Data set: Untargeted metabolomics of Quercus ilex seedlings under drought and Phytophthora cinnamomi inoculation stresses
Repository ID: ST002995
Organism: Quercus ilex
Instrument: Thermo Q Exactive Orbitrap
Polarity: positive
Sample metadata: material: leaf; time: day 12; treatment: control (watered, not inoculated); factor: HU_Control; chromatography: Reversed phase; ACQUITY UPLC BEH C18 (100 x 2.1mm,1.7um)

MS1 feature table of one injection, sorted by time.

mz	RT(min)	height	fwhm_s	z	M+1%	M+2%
169.1220	5.24	1.0e7	3	1	11	-
477.1934	5.24	5.6e6	3	1	24	-
153.1271	5.24	5.5e6	3	1	12	-
251.1272	5.24	2.3e6	4	1	16	-
496.2378	5.24	1.7e6	6	1	23	-
267.1223	5.25	1.1e7	4	1	16	-
584.2692	5.25	9.6e6	3	1	30	7
501.1933	5.25	5.6e6	6	1	25	-
489.1570	5.25	2.4e6	2	1	23	-
447.1466	5.25	2.3e6	3	1	17	-
612.3005	5.25	1.5e6	2	1	32	-
317.1378	5.25	7.1e6	4	1	17	-
375.1619	5.25	4.8e6	2	1	17	-
461.1621	5.25	2.7e6	3	1	18	-
505.2035	5.25	2.2e6	2	1	25	-
369.1302	5.25	1.7e6	3	-	-	-
179.0699	5.25	1.7e6	4	-	-	-
347.1483	5.27	6.1e6	3	1	19	-
211.1299	5.27	2.2e6	3	-	-	-
399.1406	5.27	1.6e6	3	1	22	-
463.1778	5.27	9.1e6	3	1	19	3
431.1668	5.27	2.8e6	2	1	23	-
209.1142	5.27	1.9e6	4	-	-	-
487.1777	5.28	8.0e6	3	1	22	5
134.9962	5.28	5.3e6	4	-	-	-
223.0935	5.28	3.9e6	3	1	10	-
182.1900	5.28	2.6e6	3	1	15	-
571.1986	5.28	2.0e6	3	1	29	-
275.0909	5.28	2.0e6	3	-	-	-
465.1961	5.29	3.1e6	3	1	26	-
214.1433	5.29	4.2e6	3	-	-	-
179.1063	5.30	1.1e7	3	1	15	-
118.9788	5.30	7.2e6	159	-	-	-
501.1723	5.30	2.5e6	3	1	25	-
393.2263	5.30	2.5e6	2	1	28	-
235.0727	5.30	1.7e6	3	-	-	-
313.0959	5.30	1.6e6	2	-	-	-
383.1305	5.30	7.5e6	3	1	19	-
325.1276	5.30	4.0e6	3	1	21	-
129.0543	5.30	3.0e6	3	-	-	-
463.2162	5.30	2.9e6	4	1	27	-
343.1381	5.30	1.9e6	4	1	18	-
406.1488	5.31	9.7e6	3	1	23	-
331.1533	5.31	4.7e6	4	1	20	-
378.1751	5.31	3.8e6	3	1	18	-
227.1636	5.31	3.3e6	5	1	15	-
481.2271	5.31	3.3e6	4	1	21	-
623.2298	5.31	2.0e6	3	1	30	-
611.4480	5.31	1.8e6	3	1	40	-
451.1952	5.31	1.6e6	3	1	29	-
473.1774	5.31	2.4e6	3	1	24	-
249.1456	5.31	1.9e6	3	-	-	-
465.1720	5.32	2.3e6	2	1	21	-
279.0536	5.32	1.7e6	3	-	-	-
294.0179	5.32	1.6e6	3	-	-	-
177.0906	5.32	9.7e6	3	1	12	-
212.1277	5.32	8.6e6	3	1	12	-
195.1013	5.32	3.3e6	3	1	14	-
142.1224	5.33	4.4e6	3	1	8	-
247.1299	5.33	2.5e6	3	1	14	-
505.2020	5.33	1.4e6	2	1	23	-
225.1480	5.33	6.0e6	3	1	13	-
510.2536	5.33	4.5e6	3	1	27	-
266.0906	5.33	2.4e6	3	2	24	-
353.1566	5.33	2.3e6	3	1	17	-
493.2269	5.34	7.0e6	3	1	26	-
303.0129	5.34	5.4e6	3	1	14	-
348.7722	5.34	4.1e6	3	2	49	-
457.0368	5.34	2.4e6	3	1	20	-
313.1639	5.34	2.1e6	3	1	19	-
359.7630	5.34	2.1e6	2	2	38	-
329.1589	5.34	8.3e6	3	1	16	-
392.2271	5.34	3.4e6	3	-	-	-
129.0543	5.34	3.0e6	5	-	-	-
355.1720	5.34	2.9e6	3	1	18	-
715.3136	5.34	2.0e6	3	1	37	-
385.1253	5.34	1.4e6	3	-	-	-
249.1117	5.35	1.0e7	3	1	15	-
153.1271	5.35	6.6e6	3	1	10	-
139.1115	5.35	5.7e6	3	1	10	-
267.1562	5.35	3.6e6	3	1	16	-
400.0808	5.35	3.0e6	3	1	18	-
125.0595	5.35	2.4e6	3	-	-	-
267.1222	5.35	1.7e6	3	-	-	-
605.2193	5.35	1.7e6	3	1	34	-
134.9962	5.36	4.8e6	3	-	-	-
470.3693	5.36	2.5e6	2	1	28	-
401.1564	5.36	2.4e6	3	1	25	-
431.1216	5.36	2.2e6	3	1	20	-
183.1013	5.36	2.0e6	3	-	-	-
498.4004	5.36	4.2e6	3	1	27	-
203.1274	5.36	2.8e6	3	1	10	-
335.1330	5.36	2.0e6	4	-	-	-
145.0856	5.36	1.7e6	3	-	-	-
185.1169	5.37	6.1e6	4	1	12	-
527.1361	5.37	2.7e6	3	1	28	-
248.1852	5.37	1.5e6	3	-	-	-
225.1093	5.37	1.1e7	3	1	11	-
169.1220	5.37	8.8e6	3	1	12	-
423.1618	5.37	4.0e6	3	1	21	-
593.2193	5.37	2.3e6	3	1	27	-
283.1535	5.37	1.6e6	5	-	-	-
418.2062	5.37	1.4e6	3	-	-	-
533.1985	5.38	2.9e6	3	1	29	-
260.0906	5.38	2.4e6	2	2	26	-
465.1713	5.38	3.5e6	3	1	25	-
498.2535	5.39	8.0e6	3	1	23	5
163.0750	5.39	7.0e6	11	-	-	-
662.2220	5.39	4.2e6	3	1	37	9
378.1750	5.39	2.8e6	3	-	-	-
431.1668	5.39	1.9e6	2	1	22	-
425.1777	5.39	1.7e6	3	-	-	-
383.1305	5.39	4.5e6	3	1	18	-
167.0699	5.39	1.9e6	3	-	-	-
395.1305	5.40	2.6e6	3	1	20	-
412.2168	5.40	2.6e6	3	-	-	-
423.1850	5.40	2.0e6	3	1	21	-
467.1515	5.40	2.0e6	5	1	20	-
325.0727	5.40	1.8e6	3	-	-	-
309.1004	5.41	6.4e6	3	1	16	-
244.1216	5.41	6.1e6	2	2	31	-
501.1932	5.41	5.9e6	3	1	25	-
417.1723	5.41	4.5e6	3	1	20	-
163.1113	5.41	3.6e6	3	1	10	-
479.2114	5.41	3.5e6	3	1	24	-
263.1039	5.41	2.5e6	3	-	-	-
165.1271	5.41	2.3e6	3	-	-	-
441.1959	5.41	2.3e6	3	1	21	-
356.1920	5.41	2.0e6	2	2	52	-
458.2223	5.41	1.6e6	3	-	-	-
293.1228	5.41	1.5e6	3	-	-	-
327.0730	5.41	1.5e6	3	-	-	-
145.1009	5.41	1.4e6	3	-	-	-
138.0992	5.41	1.3e7	3	1	5	-
270.2058	5.41	1.1e7	3	1	18	-
108.0886	5.41	8.3e6	3	-	-	-
151.0750	5.41	7.8e6	3	1	10	-
109.0646	5.41	7.4e6	3	1	8	-
449.1773	5.41	7.2e6	3	1	25	-
109.1010	5.41	6.6e6	5	1	11	-
433.2060	5.41	6.2e6	3	1	23	-
177.1270	5.41	5.3e6	3	1	16	-
171.1164	5.41	5.2e6	3	1	16	-
133.1009	5.41	4.8e6	4	1	13	-
179.1426	5.41	4.8e6	3	1	16	-
338.0804	5.41	4.3e6	3	1	19	-
468.2431	5.41	3.7e6	3	1	21	-
133.0645	5.41	3.6e6	3	1	11	-
121.0645	5.41	2.7e6	3	-	-	-
93.0697	5.41	2.6e6	3	-	-	-
159.1165	5.41	2.0e6	3	-	-	-
91.0539	5.41	1.8e6	3	-	-	-
589.2245	5.41	1.6e6	2	-	-	-
341.1266	5.41	1.6e6	3	-	-	-
131.0853	5.41	1.5e6	3	-	-	-
108.0567	5.41	1.5e6	3	-	-	-
219.1012	5.42	1.2e7	5	1	14	-
345.1068	5.42	1.4e6	3	-	-	-
451.2165	5.42	5.1e6	3	1	25	-
309.1303	5.42	3.7e6	3	1	14	-
529.2040	5.42	1.8e6	2	1	27	-
584.4370	5.43	5.4e6	3	1	32	7
292.7222	5.43	3.5e6	3	2	38	-
163.1477	5.43	3.2e6	3	1	14	-
549.1936	5.43	1.5e6	3	1	25	-
175.1478	5.43	1.3e7	3	1	15	-
251.1612	5.43	9.3e6	3	1	13	-
211.1688	5.43	3.6e6	4	1	12	-
401.1563	5.44	1.2e7	2	1	21	3
249.1456	5.44	1.0e7	3	1	13	-
191.1426	5.44	3.1e6	3	1	12	-
331.1533	5.45	2.8e6	3	1	25	-
459.2191	5.45	3.4e6	2	1	19	-
554.2586	5.45	1.9e6	3	1	29	-
353.1565	5.46	1.2e7	3	1	18	-
249.1117	5.46	1.0e7	3	1	16	-
209.1144	5.46	4.8e6	3	1	10	-
187.1325	5.46	2.9e6	3	1	11	-
559.2140	5.46	2.7e6	3	1	35	-
348.2010	5.46	2.0e6	3	1	21	-
447.1616	5.46	1.9e6	3	-	-	-
267.1222	5.46	1.5e6	5	-	-	-
193.0857	5.46	4.1e6	3	1	13	-
363.1431	5.46	3.9e6	4	1	21	-
547.1776	5.46	3.7e6	3	1	27	-
475.1776	5.46	2.4e6	3	1	21	-
162.0910	5.46	1.7e6	3	-	-	-
129.0543	5.47	3.0e6	15	-	-	-
399.1617	5.47	2.3e6	3	1	24	-
413.2136	5.47	2.0e6	3	1	25	-
495.1829	5.47	1.8e6	3	1	22	-
466.0965	5.47	1.8e6	2	-	-	-
303.0130	5.47	6.9e6	3	1	17	-
471.0525	5.47	1.7e6	3	1	20	-
365.1995	5.48	1.6e6	3	-	-	-
392.2271	5.48	1.7e6	3	1	18	-
481.1672	5.49	2.7e6	3	1	24	-
725.2615	5.49	1.9e6	2	1	35	-
383.1305	5.49	7.2e6	3	1	16	9
378.1751	5.49	3.5e6	3	-	-	-
325.1276	5.49	3.5e6	3	1	18	-
211.0962	5.49	3.3e6	3	1	11	-
343.1382	5.49	1.9e6	6	-	-	-
493.2270	5.49	1.7e6	5	-	-	-
465.1020	5.50	9.5e6	3	1	22	5
443.1902	5.50	4.1e6	3	1	20	-
487.0838	5.50	3.4e6	3	-	-	-
303.0493	5.50	2.6e6	3	1	15	-
570.2537	5.50	2.1e6	3	1	32	-
361.1640	5.50	1.2e7	3	1	21	3
575.2090	5.50	5.2e6	2	1	31	-
389.1775	5.50	4.3e6	3	1	17	-
263.1273	5.50	3.5e6	3	1	18	-
205.1431	5.50	2.4e6	3	-	-	-
465.1723	5.50	2.3e6	3	1	23	-
341.1377	5.50	1.6e6	3	1	22	-
397.1638	5.51	3.5e6	5	1	27	-
371.1670	5.52	6.5e6	3	1	17	-
529.2037	5.52	4.3e6	3	1	28	-
524.2482	5.52	2.7e6	3	1	31	21
507.2216	5.52	1.4e6	3	1	27	-
447.2216	5.52	4.6e6	4	1	21	-
482.2586	5.52	1.9e6	4	1	34	-
417.1513	5.52	1.6e6	3	1	24	-
289.0702	5.53	1.8e6	4	-	-	-
252.0931	5.53	1.4e6	4	-	-	-
465.2322	5.54	7.4e6	4	1	26	5
571.1986	5.54	4.3e6	2	1	23	-
449.0706	5.54	3.2e6	3	1	21	-
531.2037	5.54	2.6e6	8	1	27	-
211.1299	5.54	1.9e6	3	-	-	-
499.2140	5.54	1.5e6	3	1	25	-
415.1743	5.54	1.5e6	4	1	27	-
455.2112	5.54	1.4e6	3	-	-	-
207.1015	5.54	2.8e6	3	1	16	-
579.2192	5.54	1.9e6	5	-	-	-
211.1688	5.55	6.7e6	3	1	14	-
597.2295	5.55	5.9e6	5	1	31	8
119.0853	5.55	2.9e6	3	1	10	-
601.1176	5.55	1.7e6	3	1	30	-
163.1114	5.55	1.5e6	7	-	-	-
85.0645	5.55	1.4e6	3	-	-	-
137.0958	5.55	1.1e7	3	1	9	-
149.0958	5.55	9.5e6	3	-	-	-
151.1114	5.55	8.4e6	3	1	10	-
348.2011	5.55	8.2e6	3	1	18	-
155.1063	5.55	7.4e6	3	1	11	-
173.1321	5.55	4.1e6	3	1	13	-
123.0802	5.55	4.0e6	3	1	9	-
225.1844	5.55	3.4e6	3	1	14	-
149.1322	5.55	3.2e6	3	1	13	-
183.1376	5.55	2.9e6	3	1	11	-
376.2322	5.55	2.0e6	3	1	22	-
163.1478	5.56	7.7e6	3	1	15	-
272.2215	5.56	6.7e6	3	1	16	-
227.1637	5.56	2.9e6	3	1	14	-
121.0645	5.56	2.8e6	3	-	-	-
453.3202	5.56	1.8e6	2	-	-	-
475.3021	5.56	1.7e6	2	1	30	-
471.1828	5.56	4.0e6	3	1	26	-
461.1621	5.56	3.9e6	3	1	19	-
533.2196	5.56	2.5e6	3	1	26	-
95.0853	5.56	1.8e6	4	-	-	-
433.1672	5.57	9.8e6	3	1	19	-
137.1322	5.57	1.5e6	3	-	-	-
517.2246	5.57	5.5e6	3	1	26	-
487.0838	5.57	5.4e6	3	1	21	-
479.2117	5.57	4.4e6	3	1	24	-
303.0493	5.57	4.3e6	3	1	16	-
496.2373	5.57	1.9e6	3	1	22	-
607.2561	5.58	8.9e6	3	1	29	6
247.1301	5.58	1.0e7	4	1	13	-
107.0853	5.58	9.4e6	4	1	9	-
200.1430	5.58	4.5e6	3	1	14	-
585.2741	5.58	3.4e6	3	1	31	-
255.0899	5.58	3.2e6	3	1	12	-
139.1115	5.58	2.5e6	4	-	-	-
93.0697	5.58	2.3e6	4	-	-	-
253.1404	5.58	1.6e6	3	-	-	-
270.2059	5.58	1.5e6	3	-	-	-
137.0595	5.59	6.0e6	3	1	8	-
453.1780	5.59	2.6e6	3	1	21	-
179.1063	5.59	2.0e6	3	-	-	-
609.2297	5.59	1.5e6	3	1	32	-
172.9780	5.59	1.4e6	7	-	-	-
443.1881	5.60	2.1e6	4	1	20	-
399.1617	5.60	1.6e6	6	1	17	-
223.1327	5.60	1.5e6	7	-	-	-
601.2091	5.60	4.5e6	3	1	26	-
171.1376	5.60	1.4e6	3	-	-	-
251.1612	5.61	4.1e6	3	1	15	-
226.1196	5.61	2.5e6	3	-	-	-
248.1019	5.61	1.6e6	2	-	-	-
272.1851	5.61	1.5e6	3	-	-	-
219.1013	5.62	9.9e6	3	1	13	-
225.1118	5.62	4.2e6	3	1	9	-
247.0936	5.62	3.4e6	3	-	-	-
239.1248	5.62	2.3e6	3	-	-	-
83.0853	5.62	1.6e6	54	-	-	-
199.1326	5.62	1.5e6	3	-	-	-
153.0907	5.63	7.1e6	3	1	11	-
133.1009	5.63	4.8e6	6	1	11	-
127.0751	5.63	3.5e6	3	1	9	-
111.0802	5.63	2.6e6	3	-	-	-
339.7669	5.63	1.7e6	3	2	41	-
113.0594	5.63	1.6e6	3	-	-	-
437.1224	5.63	1.5e6	4	1	28	-
437.1423	5.63	3.5e6	5	1	22	-
385.1461	5.63	2.7e6	3	1	17	-
165.0907	5.63	2.5e6	4	1	12	-
563.2089	5.64	3.4e6	4	1	28	-
475.2144	5.64	1.4e6	5	1	24	-
151.1115	5.64	1.1e7	3	1	11	-
109.1010	5.64	8.9e6	3	1	10	-
191.1038	5.64	6.4e6	3	1	10	-
515.1880	5.64	4.3e6	3	1	27	-
109.0646	5.64	4.2e6	3	1	8	-
619.2562	5.64	2.2e6	3	1	32	-
329.1589	5.65	6.4e6	9	1	20	-
555.2638	5.65	5.0e6	3	1	27	-
377.1588	5.65	1.4e6	4	1	23	-
572.2903	5.65	1.7e6	3	1	32	-
416.3050	5.66	2.6e6	3	2	53	-
489.2312	5.66	2.6e6	3	1	25	-
501.2299	5.66	1.8e6	4	1	28	-
471.1832	5.66	1.4e6	3	-	-	-
272.2216	5.66	1.7e6	3	-	-	-
575.2092	5.66	1.6e6	2	-	-	-
545.1987	5.66	1.6e6	3	1	30	-
137.1323	5.66	1.5e6	3	-	-	-
361.1640	5.67	4.1e6	3	1	20	-
405.3141	5.67	3.6e6	3	2	49	-
362.7696	5.67	2.0e6	3	2	48	-
695.2510	5.67	1.7e6	3	1	37	-
172.9781	5.67	1.5e6	6	-	-	-
419.1694	5.67	8.3e6	3	1	25	-
603.2036	5.67	7.8e6	3	1	32	6
209.0805	5.67	6.2e6	9	1	14	-
598.2485	5.67	4.5e6	3	1	30	-
428.2120	5.67	2.9e6	3	-	-	-
114.0911	5.67	2.5e6	3	-	-	-
288.2278	5.67	2.1e6	3	-	-	-
510.2328	5.67	2.0e6	7	-	-	-
411.1855	5.67	1.8e6	3	-	-	-
145.0857	5.68	1.8e6	3	-	-	-
364.1960	5.68	8.3e6	3	1	17	-
429.1725	5.68	6.4e6	3	1	20	-
181.1219	5.68	5.8e6	3	1	13	-
265.1067	5.68	4.7e6	3	1	17	-
335.1331	5.68	2.5e6	3	1	13	-
139.1115	5.68	2.5e6	6	-	-	-
389.1798	5.68	1.8e6	3	1	20	-
205.0857	5.68	1.8e6	4	-	-	-
303.1223	5.68	1.5e6	3	-	-	-
571.1987	5.69	8.4e6	3	1	27	10
609.2297	5.69	1.9e6	3	1	30	-
424.2169	5.69	1.8e6	3	-	-	-
185.1170	5.69	1.6e6	3	-	-	-
392.2272	5.69	1.5e6	3	-	-	-
254.0675	5.69	1.5e6	3	-	-	-
333.1327	5.69	1.5e6	3	-	-	-
469.1810	5.69	7.8e6	3	1	24	-
491.1626	5.69	6.0e6	3	1	24	8
327.1585	5.69	3.6e6	3	1	22	-
345.1691	5.69	2.3e6	3	1	24	46
417.2112	5.69	1.7e6	3	-	-	-
486.2070	5.69	1.4e6	3	-	-	-
447.2217	5.70	1.1e7	3	1	23	4
482.2588	5.70	1.0e7	3	1	24	3
209.1144	5.70	9.9e6	3	1	11	-
123.1166	5.70	6.2e6	7	1	11	-
252.0932	5.70	4.3e6	3	2	27	-
371.1482	5.70	3.5e6	4	-	-	-
267.1586	5.70	1.7e6	4	-	-	-
465.2323	5.71	1.3e7	3	1	24	4
169.1220	5.71	1.2e7	3	1	11	-
448.1591	5.71	2.3e6	3	1	23	-
285.1692	5.71	1.9e6	3	-	-	-
510.2901	5.71	1.5e6	3	-	-	-
187.1325	5.71	1.4e6	3	-	-	-
295.1020	5.71	3.3e6	3	-	-	-
366.2117	5.71	2.8e6	3	-	-	-
115.0388	5.71	1.6e6	3	-	-	-
371.1670	5.72	5.7e6	3	1	18	-
345.1327	5.72	4.9e6	4	1	18	-
201.1482	5.72	1.4e6	3	-	-	-
347.1484	5.72	1.1e7	3	1	20	-
477.1934	5.72	5.2e6	3	1	24	-
375.1432	5.72	5.2e6	4	1	22	-
461.1773	5.72	4.3e6	3	1	23	-
103.0540	5.72	4.2e6	3	-	-	-
595.2139	5.72	3.2e6	4	1	41	-
465.1725	5.72	2.2e6	3	1	23	-
485.1985	5.72	2.1e6	3	-	-	-
331.1745	5.72	2.0e6	4	1	17	-
127.1115	5.72	1.9e6	3	-	-	-
631.1284	5.72	1.6e6	3	1	36	-
439.1743	5.72	1.5e6	3	-	-	-
317.1379	5.73	1.0e7	3	1	19	-
193.0857	5.73	9.7e6	3	1	13	-
